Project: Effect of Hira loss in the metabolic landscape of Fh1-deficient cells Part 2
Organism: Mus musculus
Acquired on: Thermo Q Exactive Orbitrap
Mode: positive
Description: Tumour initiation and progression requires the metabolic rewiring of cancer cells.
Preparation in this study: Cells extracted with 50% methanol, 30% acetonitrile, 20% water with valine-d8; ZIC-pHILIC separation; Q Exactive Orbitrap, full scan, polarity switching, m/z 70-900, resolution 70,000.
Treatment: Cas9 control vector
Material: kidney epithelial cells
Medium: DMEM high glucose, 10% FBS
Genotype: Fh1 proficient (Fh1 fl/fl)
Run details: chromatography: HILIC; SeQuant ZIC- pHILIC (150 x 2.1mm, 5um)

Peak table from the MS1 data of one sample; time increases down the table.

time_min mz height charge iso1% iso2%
5.19 252.048 1.2e5 - - -
5.19 137.079 1.0e5 - - -
5.21 212.065 1.8e5 - - -
5.21 205.069 1.1e5 - - -
5.21 433.283 1.1e5 - - -
5.23 216.066 2.3e5 - - -
5.23 212.127 1.7e5 - - -
5.23 254.994 1.1e5 - - -
5.23 384.221 1.1e5 - - -
5.25 170.117 2.7e5 - - -
5.25 460.149 2.1e5 - - -
5.25 246.124 2.0e5 - - -
5.25 224.113 1.9e5 - - -
5.25 438.167 1.4e5 - - -
5.25 212.057 1.1e5 - - -
5.25 587.307 1.1e5 - - -
5.27 146.060 9.2e5 1 12 -
5.27 144.081 4.7e5 - - -
5.27 118.065 4.6e5 - - -
5.27 206.095 2.8e5 - - -
5.27 170.060 2.3e5 - - -
5.27 199.105 2.2e5 - - -
5.27 143.073 1.2e5 - - -
5.29 409.187 7.7e5 1 21 -
5.29 157.061 5.4e5 - - -
5.29 227.079 5.4e5 1 16 -
5.29 132.081 5.2e5 - - -
5.29 130.065 4.3e5 - - -
5.29 221.092 4.0e5 - - -
5.29 249.061 3.9e5 - - -
5.29 175.086 2.1e5 - - -
5.29 212.081 1.9e5 - - -
5.29 344.034 1.9e5 - - -
5.29 219.076 1.9e5 - - -
5.29 157.076 1.5e5 - - -
5.29 158.084 1.4e5 - - -
5.29 398.174 1.3e5 - - -
5.29 222.097 1.3e5 - - -
5.29 218.092 1.1e5 - - -
5.29 375.202 1.1e5 - - -
5.31 79.021 9.9e5 - - -
5.31 88.076 5.7e5 - - -
5.31 443.229 2.6e5 1 20 -
5.31 228.098 2.6e5 - - -
5.31 111.055 1.9e5 - - -
5.31 243.053 1.9e5 - - -
5.31 431.169 1.5e5 - - -
5.33 332.185 2.4e5 - - -
5.33 275.258 1.1e5 - - -
5.36 138.055 2.3e5 - - -
5.36 452.657 1.1e5 - - -
5.38 98.984 5.5e5 - - -
5.38 158.081 1.5e5 - - -
5.38 198.185 1.1e5 - - -
5.40 207.104 1.3e5 - - -
5.40 188.079 1.2e5 - - -
5.42 223.108 6.5e5 - - -
5.42 160.097 1.0e5 - - -
5.44 276.196 4.5e5 - - -
5.44 401.195 1.6e5 - - -
5.44 134.081 1.1e5 - - -
5.46 102.128 1.0e6 - - -
5.46 342.202 2.5e5 - - -
5.46 365.207 2.2e5 - - -
5.46 257.124 1.6e5 - - -
5.46 125.107 1.4e5 - - -
5.46 212.181 1.3e5 - - -
5.48 139.050 7.2e5 1 9 -
5.48 204.134 2.2e5 - - -
5.48 212.010 1.2e5 - - -
5.50 129.102 1.7e5 - - -
5.52 132.102 1.2e6 - - -
5.52 102.128 8.9e5 - - -
5.55 112.051 5.0e5 - - -
5.55 258.108 1.5e5 - - -
5.55 276.119 1.4e5 - - -
5.55 126.066 1.1e5 - - -
5.57 405.200 1.4e5 - - -
5.59 79.021 8.7e5 - - -
5.59 477.162 2.2e5 1 18 -
5.59 455.180 1.9e5 - - -
5.59 266.075 1.8e5 - - -
5.59 486.281 1.5e5 - - -
5.61 105.074 2.3e5 - - -
5.61 264.124 1.1e5 - - -
5.61 506.296 1.0e5 - - -
5.63 205.118 3.6e5 - - -
5.65 315.158 7.4e5 1 14 -
5.65 186.076 1.3e5 - - -
5.65 425.214 1.1e5 - - -
5.65 210.134 1.1e5 - - -
5.67 148.097 1.2e6 1 7 -
5.67 102.128 1.1e6 - - -
5.67 182.048 3.1e5 - - -
5.67 111.067 3.0e5 - - -
5.67 146.980 2.5e5 - - -
5.67 147.076 1.6e5 - - -
5.72 198.112 1.1e5 - - -
5.74 212.178 1.3e5 - - -
5.76 148.097 1.1e6 - - -
5.76 204.087 4.2e5 - - -
5.78 98.984 5.6e5 - - -
5.78 212.105 4.7e5 - - -
5.78 240.142 3.8e5 - - -
5.78 347.170 2.3e5 - - -
5.78 472.232 2.2e5 - - -
5.80 79.021 9.8e5 - - -
5.80 132.102 8.7e5 - - -
5.80 212.081 2.0e5 - - -
5.82 212.087 5.4e5 - - -
5.82 244.079 3.8e5 - - -
5.82 196.080 2.8e5 - - -
5.82 151.032 1.1e5 - - -
5.84 80.131 1.2e6 - - -
5.84 279.159 2.9e5 - - -
5.84 212.064 1.4e5 - - -
5.84 251.175 1.1e5 - - -
5.84 305.159 1.1e5 - - -
5.86 114.091 1.1e6 - - -
5.86 88.076 5.0e5 - - -
5.86 262.148 2.9e5 - - -
5.86 212.012 1.4e5 - - -
5.86 357.202 1.2e5 - - -
5.86 380.173 1.1e5 - - -
5.88 166.107 6.7e5 - - -
5.88 203.139 2.9e5 - - -
5.88 761.587 1.2e5 - - -
5.88 224.113 1.1e5 - - -
5.88 322.187 1.1e5 - - -
5.91 166.072 3.4e5 - - -
5.91 116.071 2.6e5 - - -
5.91 494.214 1.7e5 - - -
5.91 405.190 1.3e5 - - -
5.91 465.252 1.0e5 - - -
5.93 329.174 2.7e5 - - -
5.93 430.255 2.6e5 - - -
5.93 732.553 2.5e5 - - -
5.93 193.134 2.3e5 - - -
5.93 455.167 1.7e5 - - -
5.93 188.054 1.6e5 - - -
5.93 171.110 1.4e5 - - -
5.93 482.405 1.4e5 - - -
5.93 126.091 1.2e5 - - -
5.95 130.086 1.2e6 - - -
5.95 159.113 1.1e6 1 15 -
5.95 195.088 4.5e5 - - -
5.95 157.170 2.7e5 - - -
5.95 149.117 2.0e5 - - -
5.95 421.200 1.7e5 - - -
5.95 786.599 1.6e5 1 66 -
5.95 162.112 1.1e5 - - -
5.97 118.082 7.8e5 - - -
5.97 444.087 4.3e5 - - -
5.97 283.126 3.2e5 - - -
5.97 520.311 3.1e5 - - -
5.97 758.568 2.1e5 1 47 -
5.97 222.170 1.4e5 - - -
5.97 212.181 1.3e5 - - -
5.97 448.081 1.3e5 - - -
5.97 210.113 1.2e5 - - -
5.97 268.154 1.2e5 - - -
5.97 227.139 1.0e5 - - -
5.99 118.090 7.4e5 - - -
5.99 500.296 6.4e5 1 27 -
5.99 193.095 5.0e5 - - -
5.99 760.584 2.8e5 - - -
5.99 270.148 2.1e5 - - -
5.99 422.238 1.8e5 - - -
5.99 209.069 1.7e5 - - -
5.99 410.184 1.5e5 - - -
5.99 118.095 1.5e5 - - -
5.99 94.065 1.2e5 - - -
6.01 464.249 3.4e5 - - -
6.01 118.092 3.1e5 - - -
6.01 118.052 2.8e5 - - -
6.01 118.099 2.7e5 - - -
6.01 373.138 1.3e5 - - -
6.01 308.091 1.2e5 - - -
6.03 228.123 6.6e5 1 15 -
6.03 257.074 6.3e5 - - -
6.03 88.076 5.4e5 - - -
6.03 119.083 4.1e5 - - -
6.03 177.087 3.0e5 - - -
6.03 79.125 2.3e5 - - -
6.03 352.171 1.6e5 - - -
6.03 180.159 1.1e5 - - -
6.05 468.162 2.9e5 1 13 -
6.05 80.049 1.6e5 - - -
6.05 505.275 1.5e5 - - -
6.05 120.093 1.5e5 - - -
6.05 126.150 1.4e5 - - -
6.05 246.133 1.1e5 - - -
6.07 144.102 1.6e5 - - -
6.07 253.179 1.3e5 - - -
6.09 79.021 1.2e6 - - -
6.09 120.090 4.8e5 - - -
6.09 96.081 3.5e5 - - -
6.09 81.134 3.0e5 - - -
6.09 505.221 2.2e5 - - -
6.09 162.050 2.0e5 - - -
6.09 154.086 1.4e5 - - -
6.09 117.091 1.2e5 - - -
6.09 179.128 1.2e5 - - -
6.09 380.173 1.2e5 - - -
6.09 521.315 1.2e5 - - -
6.12 130.159 6.5e5 - - -
6.12 127.134 1.9e5 - - -
6.12 273.048 1.3e5 - - -
6.12 218.113 1.2e5 - - -
6.14 125.130 1.2e6 - - -
6.14 446.084 4.1e5 - - -
6.14 127.086 1.7e5 - - -
6.14 118.093 1.4e5 - - -
6.16 102.128 1.1e6 - - -
6.16 167.163 8.2e5 1 10 -
6.16 98.984 4.6e5 - - -
6.16 126.132 3.0e5 - - -
6.16 422.184 2.8e5 - - -
6.16 171.090 2.0e5 - - -
6.16 191.111 1.9e5 - - -
6.16 103.125 1.9e5 - - -
6.16 212.127 1.8e5 - - -
6.16 438.305 1.5e5 - - -
6.16 109.076 1.5e5 - - -
6.16 126.121 1.3e5 - - -
6.18 364.268 7.1e5 1 21 -
6.18 212.106 4.1e5 - - -
6.18 126.141 2.7e5 - - -
6.18 384.179 2.3e5 - - -
6.18 452.137 2.0e5 - - -
6.18 212.081 1.9e5 - - -
6.18 454.134 1.5e5 - - -
6.18 288.225 1.2e5 - - -
6.20 381.180 3.7e5 - - -
6.20 528.362 1.4e5 - - -
6.20 337.224 1.1e5 - - -
6.22 300.201 1.7e5 - - -
6.22 306.181 1.2e5 - - -
6.22 394.352 1.1e5 - - -
6.24 146.165 5.5e5 - - -
6.24 88.076 4.6e5 - - -
6.24 170.085 1.2e5 - - -
6.24 472.299 1.1e5 - - -
6.24 521.335 1.1e5 - - -
6.26 70.065 9.9e5 - - -
6.26 98.984 4.8e5 - - -
6.26 508.347 2.9e5 - - -
6.26 372.232 1.1e5 - - -
6.28 125.071 2.4e5 - - -
6.28 122.071 1.2e5 - - -
6.28 122.096 1.0e5 - - -
6.30 117.068 3.4e5 - - -
6.32 88.076 4.9e5 - - -
6.35 192.074 5.2e5 - - -
6.35 427.154 1.6e5 - - -
6.35 526.431 1.1e5 - - -
6.37 266.076 2.0e5 - - -
6.37 550.708 1.3e5 - - -
6.37 125.107 1.1e5 - - -
6.37 443.074 1.1e5 - - -
6.41 371.122 1.8e5 - - -
6.41 354.036 1.2e5 - - -
6.43 160.097 3.4e5 - - -
6.43 183.078 1.5e5 - - -
6.43 115.076 1.2e5 - - -
6.45 499.284 2.3e5 - - -
6.45 420.222 1.3e5 - - -
6.45 343.186 1.1e5 - - -
6.47 446.065 3.3e5 - - -
6.47 116.048 2.0e5 - - -
6.47 239.149 1.7e5 - - -
6.47 128.070 1.3e5 - - -
6.47 210.170 1.3e5 - - -
6.49 116.106 1.0e6 - - -
6.49 151.096 2.5e5 - - -
6.49 74.060 1.6e5 - - -
6.51 131.081 1.2e6 - - -
6.51 498.281 7.3e5 - - -
6.51 163.053 1.6e5 - - -
6.53 116.074 1.2e6 - - -
6.53 116.104 1.2e6 - - -
6.53 136.076 8.5e5 - - -
6.53 444.068 7.7e5 1 9 -
6.53 156.102 4.4e5 - - -
6.53 368.166 1.8e5 - - -
6.53 73.065 1.5e5 - - -
6.55 442.071 8.2e5 - - -
6.55 231.134 7.9e5 1 23 -
6.55 138.053 7.5e5 - - -
6.55 518.296 6.2e5 - - -
6.55 253.116 3.0e5 - - -
6.55 208.162 2.0e5 - - -
6.58 118.077 7.1e5 - - -
6.58 90.091 5.2e5 - - -
6.58 81.045 3.4e5 - - -
6.58 195.123 2.7e5 - - -
6.60 116.078 1.2e6 - - -
6.60 339.620 2.9e5 - - -
6.60 506.347 1.7e5 - - -
6.62 282.119 5.4e5 - - -
6.62 98.060 1.6e5 - - -
6.64 354.202 7.9e5 1 21 -
6.64 160.034 3.5e5 - - -
6.64 462.233 2.2e5 - - -
6.64 337.982 1.5e5 - - -
6.66 309.148 5.5e5 - - -
6.66 88.076 5.5e5 - - -
6.66 286.176 1.9e5 - - -
6.66 288.203 1.5e5 - - -
6.66 248.124 1.5e5 - - -
6.66 146.092 1.4e5 - - -
6.68 519.298 2.1e5 - - -
6.68 335.985 2.1e5 - - -
6.68 221.138 2.0e5 - - -
6.68 428.239 1.8e5 - - -
6.70 116.059 7.4e5 - - -
6.70 98.984 5.3e5 - - -
6.70 116.092 5.3e5 - - -
6.70 116.049 4.9e5 - - -
6.70 477.310 1.6e5 - - -
6.70 355.186 1.4e5 - - -
6.70 143.081 1.2e5 - - -
6.72 117.077 4.0e5 - - -
6.72 116.098 2.0e5 - - -
6.72 116.094 1.9e5 - - -
6.72 117.091 1.8e5 - - -
6.72 185.128 1.6e5 - - -
6.74 194.048 1.1e5 - - -
6.76 445.072 1.4e5 - - -
6.76 122.096 1.3e5 - - -
6.76 547.072 1.2e5 - - -
6.76 113.107 1.2e5 - - -
6.79 329.153 2.3e5 - - -
6.79 191.128 1.6e5 - - -
6.79 526.430 1.5e5 - - -
6.79 169.097 1.1e5 - - -
6.79 549.070 1.0e5 - - -
6.81 101.071 1.6e5 - - -
6.83 212.081 1.3e5 - - -
6.85 98.984 5.2e5 - - -
6.85 150.112 1.0e5 - - -
6.87 134.081 6.2e5 - - -
6.87 118.122 3.3e5 - - -
6.87 111.066 3.1e5 - - -
6.87 146.980 2.5e5 - - -
6.89 116.037 2.7e5 - - -
6.89 112.087 1.7e5 - - -
6.89 116.107 1.1e5 - - -
6.93 88.076 5.9e5 - - -
6.93 98.984 4.9e5 - - -
6.93 117.068 2.3e5 - - -
6.95 79.021 1.0e6 - - -
6.95 157.170 2.6e5 - - -
6.95 212.077 1.5e5 - - -
6.97 198.185 1.1e5 - - -
6.97 254.994 1.1e5 - - -
6.97 760.583 1.1e5 - - -
7.00 244.129 2.5e5 - - -
7.00 284.099 1.2e5 - - -
7.00 172.133 1.1e5 - - -
7.02 102.128 1.1e6 - - -
7.02 134.081 1.1e6 1 5 -
7.02 88.076 7.4e5 - - -
7.02 98.984 5.5e5 - - -
7.02 298.097 3.6e5 - - -
7.02 100.112 1.9e5 - - -
7.02 280.165 1.3e5 - - -
7.04 114.066 6.0e5 - - -
7.04 139.050 1.2e5 - - -
7.04 486.281 1.2e5 - - -
7.04 212.112 1.2e5 - - -
7.04 275.258 1.1e5 - - -
7.04 322.154 1.0e5 - - -
7.06 342.202 2.1e5 - - -
7.06 446.168 2.0e5 - - -
7.06 405.200 1.3e5 - - -
7.06 250.988 1.1e5 - - -
7.08 423.183 1.2e6 - - -
7.08 401.195 2.2e5 - - -
7.08 503.123 1.6e5 - - -
7.10 425.178 1.0e5 - - -
7.12 315.158 6.2e5 1 13 -
7.12 125.107 1.0e5 - - -
7.14 276.195 4.5e5 - - -
7.14 212.078 2.3e5 - - -
7.14 424.186 2.1e5 - - -
7.14 212.009 1.6e5 - - -
7.14 718.022 1.1e5 - - -
7.16 292.035 3.6e5 - - -
7.16 261.121 2.4e5 - - -
7.16 382.200 2.3e5 - - -
7.16 306.181 1.4e5 - - -
7.16 608.384 1.4e5 - - -
7.16 294.032 1.4e5 - - -
7.16 212.056 1.2e5 - - -
7.23 361.222 1.2e5 - - -
7.25 153.139 2.1e5 - - -
7.25 136.112 1.8e5 - - -
7.25 401.248 1.8e5 - - -
7.27 88.076 4.6e5 - - -
